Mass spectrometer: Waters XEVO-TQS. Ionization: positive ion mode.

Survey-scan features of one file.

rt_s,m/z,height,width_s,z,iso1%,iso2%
311,493.004,9.7e5,28,-,-,-
311,341.368,6.3e5,32,-,-,-
314,235.947,8.3e5,54,-,-,-
314,233.962,7.1e5,22,-,-,-
317,278.512,1.2e6,38,-,-,-
317,136.222,8.7e5,54,-,-,-
321,466.248,1.0e6,44,-,-,-
321,339.320,8.7e5,35,-,-,-
321,367.100,8.2e5,32,-,-,-
321,396.095,7.2e5,38,-,-,-
321,394.495,7.2e5,35,-,-,-
324,279.024,1.9e6,13,-,-,-
324,267.375,8.9e5,32,-,-,-
324,428.932,8.1e5,28,-,-,-
324,140.254,8.0e5,22,-,-,-
324,271.535,6.6e5,28,-,-,-
327,135.774,1.3e6,16,-,-,-
327,119.067,1.3e6,13,-,-,-
327,180.195,1.0e6,25,-,-,-
327,493.068,9.6e5,25,-,-,-
327,165.025,9.4e5,70,-,-,-
327,135.646,8.3e5,54,-,-,-
327,161.441,7.2e5,54,-,-,-
327,180.323,5.6e5,32,-,-,-
330,146.591,9.8e5,19,-,-,-
330,123.740,9.5e5,95,-,-,-
330,493.324,7.8e5,22,-,-,-
333,359.034,1.4e6,35,-,-,-
333,123.996,1.2e6,54,-,-,-
333,361.083,8.8e5,35,-,-,-
333,465.928,8.5e5,79,-,-,-
333,150.303,8.2e5,25,-,-,-
333,356.730,7.5e5,19,-,-,-
333,385.918,5.7e5,32,-,-,-
333,429.508,5.7e5,28,-,-,-
336,136.158,9.3e5,38,-,-,-
336,430.276,9.2e5,22,-,-,-
336,466.056,8.2e5,57,-,-,-
336,438.981,5.7e5,22,-,-,-
336,492.748,5.7e5,38,-,-,-
340,428.612,9.2e5,19,-,-,-
343,119.003,9.8e5,95,-,-,-
343,149.983,8.4e5,89,-,-,-
343,366.587,7.9e5,38,-,-,-
343,492.876,7.0e5,35,-,-,-
346,135.966,1.3e6,28,-,-,-
346,164.897,1.0e6,79,-,-,-
349,123.804,1.1e6,38,-,-,-
349,123.548,1.0e6,19,-,-,-
349,123.612,7.5e5,35,-,-,-
349,135.582,5.1e5,25,-,-,-
352,165.217,1.4e6,38,-,-,-
352,164.193,9.5e5,22,-,-,-
352,428.675,7.2e5,54,-,-,-
352,146.847,6.4e5,25,-,-,-
352,429.572,6.1e5,19,-,-,-
355,164.641,1.3e6,47,-,-,-
355,164.961,1.3e6,79,-,-,-
355,250.412,9.3e5,28,-,-,-
355,367.100,7.8e5,35,-,-,-
359,165.089,1.7e6,25,-,-,-
359,164.705,1.5e6,70,-,-,-
359,421.507,1.4e6,47,-,-,-
359,164.577,1.2e6,44,-,-,-
359,164.769,9.7e5,82,-,-,-
359,123.676,7.5e5,51,-,-,-
359,341.880,5.9e5,16,-,-,-
362,278.768,1.4e6,70,-,-,-
362,164.833,1.1e6,60,-,-,-
362,146.719,8.4e5,25,-,-,-
362,422.915,5.7e5,28,-,-,-
365,123.932,1.8e6,19,-,-,-
365,124.188,1.2e6,44,-,-,-
365,428.547,6.1e5,25,-,-,-
365,183.140,5.0e5,25,-,-,-
368,150.239,1.2e6,35,-,-,-
368,385.790,7.5e5,32,-,-,-
368,493.260,6.3e5,25,-,-,-
371,421.955,2.0e6,16,-,-,-
371,165.153,1.9e6,19,-,-,-
371,507.982,1.0e6,60,-,-,-
371,367.036,6.4e5,32,-,-,-
374,493.132,1.6e6,28,-,-,-
374,124.124,1.4e6,44,-,-,-
374,465.992,1.1e6,76,-,-,-
378,438.789,1.1e6,25,-,-,-
378,466.248,1.0e6,25,-,-,-
378,179.747,8.8e5,63,-,-,-
378,146.975,8.5e5,35,-,-,-
378,466.312,7.5e5,28,-,-,-
378,465.864,6.1e5,28,-,-,-
381,161.633,1.6e6,54,-,-,-
381,119.259,1.1e6,41,-,-,-
381,144.479,8.1e5,47,-,-,-
381,179.811,5.4e5,51,-,-,-
381,182.756,5.3e5,32,-,-,-
384,136.094,7.2e5,19,-,-,-
384,150.111,6.6e5,32,-,-,-
387,269.487,8.9e5,22,-,-,-
387,233.770,7.2e5,44,-,-,-
390,180.643,2.7e6,54,-,-,-
390,161.569,1.4e6,44,-,-,-
390,199.654,1.1e6,41,-,-,-
390,279.088,1.1e6,95,-,-,-
390,118.875,9.2e5,35,-,-,-
390,269.743,7.5e5,22,-,-,-
393,181.027,4.4e6,38,-,-,-
393,181.219,3.3e6,38,-,-,-
393,157.728,1.9e6,19,-,-,-
393,158.048,1.4e6,28,-,-,-
393,297.971,1.4e6,19,-,-,-
393,200.102,1.2e6,32,-,-,-
393,199.078,1.2e6,32,-,-,-
393,199.590,1.2e6,22,-,-,-
393,139.102,1.2e6,22,-,-,-
393,157.536,1.1e6,32,-,-,-
393,200.166,1.1e6,44,-,-,-
393,97.945,1.1e6,16,-,-,-
393,138.654,1.0e6,32,-,-,-
393,198.822,1.0e6,57,-,-,-
393,138.718,9.4e5,57,-,-,-
393,198.694,9.1e5,47,-,-,-
393,119.195,7.5e5,57,-,-,-
393,297.843,7.0e5,44,-,-,-
393,422.403,6.9e5,41,-,-,-
393,149.727,6.7e5,22,-,-,-
393,149.791,6.7e5,38,-,-,-
397,139.486,4.6e6,19,-,-,-
397,180.771,3.5e6,19,-,-,-
397,157.856,2.4e6,16,-,-,-
397,199.782,2.2e6,13,-,-,-
397,278.896,1.9e6,25,-,-,-
397,157.600,1.7e6,25,-,-,-
397,97.817,1.4e6,25,-,-,-
397,138.782,1.4e6,16,-,-,-
397,140.318,1.4e6,54,-,-,-
397,198.758,1.3e6,19,-,-,-
397,98.073,1.3e6,32,-,-,-
397,118.939,1.2e6,35,-,-,-
397,140.638,1.2e6,28,-,-,-
397,97.689,1.2e6,19,-,-,-
397,98.137,1.1e6,28,-,-,-
397,138.846,1.0e6,35,-,-,-
397,278.960,1.0e6,95,-,-,-
397,298.035,9.7e5,22,-,-,-
397,180.131,9.2e5,82,-,-,-
397,163.745,6.1e5,38,-,-,-
397,198.566,4.9e5,35,-,-,-
400,139.550,4.8e6,28,-,-,-
400,181.283,2.1e6,38,-,-,-
400,157.984,2.0e6,19,-,-,-
400,157.664,1.8e6,25,-,-,-
400,199.718,1.6e6,51,-,-,-
400,199.846,1.5e6,28,-,-,-
400,157.920,1.5e6,28,-,-,-
400,158.176,1.4e6,32,-,-,-
400,138.910,1.4e6,32,-,-,-
400,97.753,1.3e6,25,-,-,-
400,200.230,1.3e6,32,-,-,-
400,256.045,1.1e6,22,-,-,-
400,139.038,1.1e6,35,-,-,-
400,199.206,9.8e5,32,-,-,-
400,278.640,8.6e5,111,-,-,-
400,198.950,8.2e5,51,-,-,-
400,97.625,8.0e5,25,-,-,-
400,182.116,8.0e5,32,-,-,-
400,149.919,7.7e5,38,-,-,-
400,172.066,7.5e5,19,-,-,-
400,297.715,7.4e5,28,-,-,-
400,149.151,7.1e5,16,-,-,-
400,255.789,7.0e5,19,-,-,-
400,149.855,5.8e5,54,-,-,-
400,256.109,5.8e5,32,-,-,-
403,180.835,4.7e6,28,-,-,-
403,180.899,3.7e6,38,-,-,-
403,180.963,3.2e6,41,-,-,-
403,181.091,3.2e6,41,-,-,-
403,180.707,3.1e6,35,-,-,-
403,180.579,2.6e6,25,-,-,-
403,180.515,2.5e6,19,-,-,-
403,157.792,2.1e6,19,-,-,-
403,161.825,1.9e6,41,-,-,-
403,98.009,1.2e6,54,-,-,-
403,297.907,1.2e6,28,-,-,-
403,97.881,1.1e6,38,-,-,-
403,139.166,9.8e5,44,-,-,-
403,98.201,9.1e5,32,-,-,-
403,138.974,8.8e5,57,-,-,-
403,199.142,8.6e5,54,-,-,-
403,180.259,8.6e5,28,-,-,-
403,163.809,8.2e5,92,-,-,-
403,140.958,8.1e5,28,-,-,-
403,163.553,7.7e5,63,-,-,-
403,198.886,7.7e5,41,-,-,-
403,180.003,6.9e5,28,-,-,-
403,256.877,5.3e5,28,-,-,-
403,255.981,4.5e5,28,-,-,-
406,140.254,3.3e6,28,-,-,-
406,181.155,2.6e6,44,-,-,-
406,158.112,1.7e6,35,-,-,-
406,199.014,1.2e6,35,-,-,-
406,395.391,8.6e5,16,-,-,-
406,141.022,8.0e5,22,-,-,-
406,182.180,6.1e5,22,-,-,-
409,139.422,1.4e6,60,-,-,-
409,199.974,1.4e6,38,-,-,-
409,180.451,1.3e6,44,-,-,-
409,422.339,9.3e5,35,-,-,-
409,198.630,8.3e5,28,-,-,-
412,507.534,1.3e6,38,-,-,-
412,507.342,1.2e6,38,-,-,-
412,119.067,1.2e6,32,-,-,-
412,164.065,9.2e5,92,-,-,-
412,180.067,8.9e5,76,-,-,-
416,179.939,1.7e6,22,-,-,-
416,297.779,1.2e6,44,-,-,-
416,181.347,7.5e5,32,-,-,-
419,119.131,1.1e6,19,-,-,-
419,269.743,6.0e5,22,-,-,-
425,507.918,1.4e6,76,-,-,-
425,395.327,1.1e6,54,-,-,-
425,507.598,1.0e6,139,-,-,-
425,278.576,7.0e5,51,-,-,-
425,508.430,6.6e5,32,-,-,-
425,493.324,5.4e5,22,-,-,-
425,490.828,5.1e5,25,-,-,-
425,98.073,4.7e5,16,-,-,-
428,395.199,1.2e6,19,-,-,-
428,505.869,6.8e5,25,-,-,-
428,492.556,6.0e5,25,-,-,-
428,314.101,5.8e5,22,-,-,-
428,278.512,5.8e5,19,-,-,-
431,199.910,1.6e6,19,-,-,-
431,493.260,8.5e5,19,-,-,-
435,508.046,1.9e6,13,-,-,-
435,278.832,9.0e5,28,-,-,-
435,466.120,8.5e5,38,-,-,-
435,465.992,6.9e5,57,-,-,-
435,157.536,6.8e5,41,-,-,-
435,358.971,5.7e5,89,-,-,-
438,507.854,1.2e6,32,-,-,-
438,422.851,6.2e5,44,-,-,-
441,427.843,1.2e6,13,-,-,-
441,178.595,1.1e6,70,-,-,-
441,597.081,4.4e5,19,-,-,-
444,148.895,7.8e5,35,-,-,-
444,465.864,5.7e5,25,-,-,-
444,198.886,5.4e5,38,-,-,-
444,336.760,4.3e5,22,-,-,-
447,166.754,1.8e6,16,-,-,-
447,507.406,1.6e6,25,-,-,-
447,465.736,1.1e6,19,-,-,-
447,492.876,5.8e5,35,-,-,-
447,178.531,5.6e5,28,-,-,-
447,157.920,5.3e5,41,-,-,-
447,358.906,5.1e5,51,-,-,-
450,507.790,1.5e6,41,-,-,-
450,359.099,6.4e5,63,-,-,-
450,148.703,5.2e5,28,-,-,-
450,494.220,3.4e5,32,-,-,-
454,507.726,1.2e6,44,-,-,-
454,514.639,7.6e5,28,-,-,-
454,279.152,7.3e5,25,-,-,-
454,199.078,6.0e5,19,-,-,-
454,313.653,5.3e5,44,-,-,-
454,422.531,4.9e5,35,-,-,-
454,421.507,4.0e5,35,-,-,-
457,200.038,7.6e5,38,-,-,-
460,514.703,1.1e6,22,-,-,-
460,423.171,7.3e5,32,-,-,-
460,386.110,7.0e5,54,-,-,-
460,505.869,5.1e5,28,-,-,-
463,507.470,1.2e6,32,-,-,-
463,530.769,4.7e5,41,-,-,-
463,161.697,4.5e5,25,-,-,-
469,493.196,1.1e6,54,-,-,-
469,432.708,9.4e5,38,-,-,-
469,396.159,3.8e5,25,-,-,-
473,395.455,5.9e5,44,-,-,-
473,199.526,4.9e5,19,-,-,-
473,422.467,3.1e5,32,-,-,-
476,359.291,1.1e6,28,-,-,-
476,199.654,6.4e5,22,-,-,-
476,158.048,5.6e5,32,-,-,-
476,230.826,4.3e5,32,-,-,-
479,422.403,8.2e5,79,-,-,-
479,278.960,6.4e5,16,-,-,-
479,423.043,6.0e5,60,-,-,-
479,395.647,3.7e5,28,-,-,-
482,394.815,1.3e6,25,-,-,-
482,199.718,7.4e5,22,-,-,-
482,490.956,6.2e5,25,-,-,-
485,507.662,1.4e6,13,-,-,-
485,231.146,9.6e5,16,-,-,-
485,166.690,7.5e5,32,-,-,-
485,492.684,7.3e5,73,-,-,-
485,268.975,7.2e5,25,-,-,-
485,505.613,7.2e5,41,-,-,-
485,429.892,6.2e5,35,-,-,-
488,421.635,1.3e6,28,-,-,-
488,466.056,1.0e6,47,-,-,-
488,456.583,4.2e5,38,-,-,-
488,490.764,3.7e5,22,-,-,-
492,118.427,1.1e6,22,-,-,-
492,492.812,1.0e6,51,-,-,-
492,429.764,6.1e5,19,-,-,-
492,422.979,5.8e5,54,-,-,-
492,200.166,5.7e5,22,-,-,-
492,430.916,4.8e5,22,-,-,-
492,500.685,4.3e5,47,-,-,-
495,429.636,9.7e5,22,-,-,-
495,507.342,9.4e5,13,-,-,-
495,507.406,7.7e5,16,-,-,-
495,162.145,6.9e5,28,-,-,-
495,359.163,6.9e5,44,-,-,-
495,429.700,6.7e5,44,-,-,-
495,493.260,6.5e5,76,-,-,-
498,396.159,3.4e5,16,-,-,-
504,120.028,7.3e5,63,-,-,-
504,158.112,5.7e5,25,-,-,-
504,433.156,5.1e5,22,-,-,-
507,149.983,8.4e5,25,-,-,-
507,139.550,7.9e5,16,-,-,-
507,430.148,6.9e5,19,-,-,-
507,457.223,4.6e5,25,-,-,-
511,430.276,7.5e5,47,-,-,-
511,358.778,6.3e5,54,-,-,-
511,466.824,5.2e5,35,-,-,-
511,395.455,4.4e5,16,-,-,-
511,150.175,3.9e5,35,-,-,-
511,506.894,3.9e5,25,-,-,-
514,422.275,9.8e5,38,-,-,-
514,360.955,7.3e5,13,-,-,-
514,466.376,5.4e5,41,-,-,-
517,359.034,1.2e6,16,-,-,-
517,279.024,1.0e6,28,-,-,-
517,180.835,8.4e5,19,-,-,-
517,358.650,7.9e5,38,-,-,-
517,500.813,7.1e5,22,-,-,-
517,596.953,5.9e5,22,-,-,-
517,438.981,5.0e5,73,-,-,-
517,119.643,4.6e5,25,-,-,-
517,359.931,4.1e5,25,-,-,-
520,508.046,1.8e6,13,-,-,-
520,359.099,1.0e6,79,-,-,-
520,181.027,4.3e5,22,-,-,-
523,394.879,1.8e6,41,-,-,-
523,278.960,1.1e6,35,-,-,-
523,501.069,6.1e5,22,-,-,-
523,190.885,5.2e5,35,-,-,-
523,394.495,4.4e5,41,-,-,-
526,421.571,1.3e6,25,-,-,-
526,466.056,1.2e6,28,-,-,-
526,493.324,9.2e5,35,-,-,-
526,422.339,8.8e5,66,-,-,-
526,190.821,6.4e5,22,-,-,-
526,191.013,6.2e5,54,-,-,-
526,268.591,4.6e5,32,-,-,-
526,492.620,4.5e5,28,-,-,-
526,395.775,3.1e5,22,-,-,-
529,465.928,1.2e6,13,-,-,-
529,166.754,7.1e5,70,-,-,-
529,432.900,5.8e5,38,-,-,-
529,422.915,4.2e5,38,-,-,-
533,149.023,1.2e6,19,-,-,-
533,422.787,5.9e5,22,-,-,-
533,166.626,4.9e5,22,-,-,-
533,269.167,4.0e5,22,-,-,-
536,465.992,1.7e6,25,-,-,-
536,508.174,1.0e6,25,-,-,-
536,278.640,1.0e6,25,-,-,-
536,466.632,9.9e5,19,-,-,-
536,507.278,6.8e5,19,-,-,-
536,493.196,6.7e5,32,-,-,-
536,279.152,5.9e5,66,-,-,-
536,167.266,4.7e5,57,-,-,-
536,423.043,4.3e5,35,-,-,-
536,491.084,3.6e5,28,-,-,-
536,315.765,3.6e5,25,-,-,-
536,449.030,3.3e5,25,-,-,-
539,492.940,9.8e5,108,-,-,-
539,527.696,9.2e5,25,-,-,-
539,279.216,9.0e5,35,-,-,-
539,166.690,8.2e5,82,-,-,-
539,430.212,7.3e5,54,-,-,-
539,429.828,6.4e5,66,-,-,-
539,500.749,6.4e5,32,-,-,-
542,465.736,7.0e5,25,-,-,-
542,423.235,5.0e5,38,-,-,-
542,191.269,4.3e5,25,-,-,-
545,358.842,8.1e5,35,-,-,-
545,436.356,7.8e5,25,-,-,-
545,466.568,4.3e5,51,-,-,-
545,506.062,4.2e5,63,-,-,-
548,395.583,1.1e6,25,-,-,-
548,180.771,6.9e5,32,-,-,-
548,563.669,5.2e5,22,-,-,-
548,528.144,4.8e5,41,-,-,-
552,358.714,1.3e6,19,-,-,-
552,507.342,6.7e5,28,-,-,-
